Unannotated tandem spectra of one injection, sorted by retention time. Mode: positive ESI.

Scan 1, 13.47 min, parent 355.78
116.1238;4727
154.0619;1656
177.1741;266
182.0433;774
195.1802;4678
200.0022;10000
205.1425;381
208.2660;131
209.1834;114
212.0769;519
223.0183;6245
226.1260;191
227.0111;332
228.1294;385
292.0396;243
320.1495;718
337.2420;1332
338.2275;3167

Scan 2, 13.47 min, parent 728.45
231.2750;575
361.1152;1211
374.1362;4592
375.1995;10000
376.2206;9717
377.3088;1360
390.9574;803
455.3987;1251
459.9884;1194
475.3601;1362
526.3029;1625
558.1672;1174
560.9078;927
562.3622;717
612.9508;980
697.3990;758
710.2184;3215
712.8009;243

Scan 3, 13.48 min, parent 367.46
151.1319;1373
153.9794;1075
170.1899;1027
194.9964;502
199.0297;1010
206.2574;953
210.1318;1774
223.0753;10000
224.2259;7310
225.2132;5142
226.2522;2457
234.8536;493
245.1357;978
252.2679;1060
257.2619;658
263.1852;556
265.1365;3047
280.1709;3538
293.2682;988
302.9981;1820
305.2066;1294
308.0424;3574
311.1248;592
318.1087;2971
321.0644;5112
349.1789;9766
350.3510;2637
358.2748;3428

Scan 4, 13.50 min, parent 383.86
115.9460;4016
148.8659;1511
154.0277;1802
159.1364;2053
161.9095;2179
175.0302;1074
192.9297;2527
197.9634;1329
211.0123;1040
255.0527;2191
256.0834;2520
271.0228;1067
278.3351;1603
282.1206;3540
285.9417;2651
287.3227;1648
292.0637;4351
304.7173;1089
314.2217;6812
336.9475;1816
338.2481;2465
343.1796;1718
347.7213;1559
349.0179;2252
364.2268;5679
365.1270;8755
366.2538;10000
374.3243;8677

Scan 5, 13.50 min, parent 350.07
110.0597;648
114.0630;1603
116.1104;500
141.9156;777
161.1842;1316
173.1497;905
193.1161;1044
198.2510;2166
207.1310;4707
207.9624;2588
208.9948;8467
219.1616;3442
220.1735;1643
221.9240;839
235.2402;10000
237.8139;1956
247.1491;3616
253.2644;1109
270.8350;7949
286.2769;693
304.1074;8257
305.0067;1740
315.2392;441
320.0276;870
321.0979;883
322.3227;2800
331.1663;3108
332.3740;8809

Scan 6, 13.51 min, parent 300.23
98.0661;434
99.0009;491
107.0959;328
114.1033;3562
130.1564;593
142.0408;724
153.1985;1554
155.9947;497
168.1628;1160
169.1078;291
180.2316;778
182.0754;2355
184.1344;693
196.2242;4526
200.0628;1415
206.1996;610
212.1015;2915
222.2691;492
224.1281;9961
225.1305;562
226.0696;679
235.9018;365
238.2712;5854
240.2614;638
241.9982;10000
254.1491;2206
264.0956;305
282.1934;953

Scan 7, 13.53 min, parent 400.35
159.9808;10000
161.1188;429
195.8753;104
215.9323;2922
285.0293;362
321.0943;844
338.2208;528
338.9525;1766
348.2139;302
354.3561;135
365.3168;126
366.0450;2253
381.4237;165
382.1543;1434
383.2656;284
390.7952;357

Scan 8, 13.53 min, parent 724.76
263.0925;616
292.1087;698
304.0072;392
323.0732;549
325.1973;498
337.0014;365
347.1575;1277
349.8984;758
372.2789;1191
373.2368;2329
374.2329;10000
379.8612;2971
415.3720;2014
434.3962;689
457.0840;564
489.9334;508
491.3794;934
539.7408;2666
565.2098;879
577.2783;3816
587.9522;1242
610.8329;1211
652.1807;332
660.5949;2148
679.8813;1373
682.4127;1537
695.7085;1570
706.7559;2646

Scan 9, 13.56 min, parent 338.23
114.0784;800
116.0662;6948
149.1827;187
154.1207;525
165.1410;238
167.1385;1722
170.0395;955
172.0788;722
177.1334;446
179.0590;353
195.1822;211
198.1087;1892
210.1381;2532
216.1205;435
223.2152;1604
240.1518;898
250.2517;150
252.2624;335
274.2394;142
291.2819;662
292.0905;7915
320.1807;10000

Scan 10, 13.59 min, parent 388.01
116.1143;3191
154.1000;881
182.0028;554
200.1143;10000
210.2329;1111
226.2005;617
238.1885;653
240.1847;1220
241.2000;347
244.0386;3440
254.0408;2252
255.1379;3096
256.1792;1699
273.1361;371
286.2592;757
289.9395;732
307.0670;362
308.1674;696
309.2693;638
334.0479;380
335.6922;375
344.3028;445
350.9148;964
352.2091;2529
353.2015;922
360.2301;543
369.0020;3264
370.0257;5137

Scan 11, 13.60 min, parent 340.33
115.9982;3835
117.0892;2009
118.0751;1415
154.0699;252
167.1875;582
168.0184;538
169.1426;564
171.0653;480
172.1585;427
173.1428;308
174.1116;196
199.0439;864
199.9745;1107
206.0622;196
207.1063;206
210.0977;342
212.1814;753
223.0724;449
224.0782;289
225.1628;956
241.1451;294
242.2214;431
254.2083;223
292.1151;1631
293.0877;1031
294.0217;7485
320.1186;662
322.1749;10000

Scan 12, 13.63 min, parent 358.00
116.1432;6890
154.0599;1903
154.9994;1561
167.1700;289
182.0918;528
182.8860;587
196.1820;4446
200.0143;9995
201.0773;10000
202.1691;301
206.1263;1083
211.0127;357
223.0520;3855
224.0857;6885
225.2129;556
227.9294;569
229.2334;403
241.2468;529
261.2537;683
280.7549;399
290.3119;347
299.8389;348
320.6786;681
321.3831;480
328.0672;333
332.1156;428
339.1529;5439
340.3103;1498

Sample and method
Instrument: LTQ Advantage Max spectrometer
Run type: standard
Method: LTQ Advantage Max
Project: Cyanobacteria, secondary metabolites
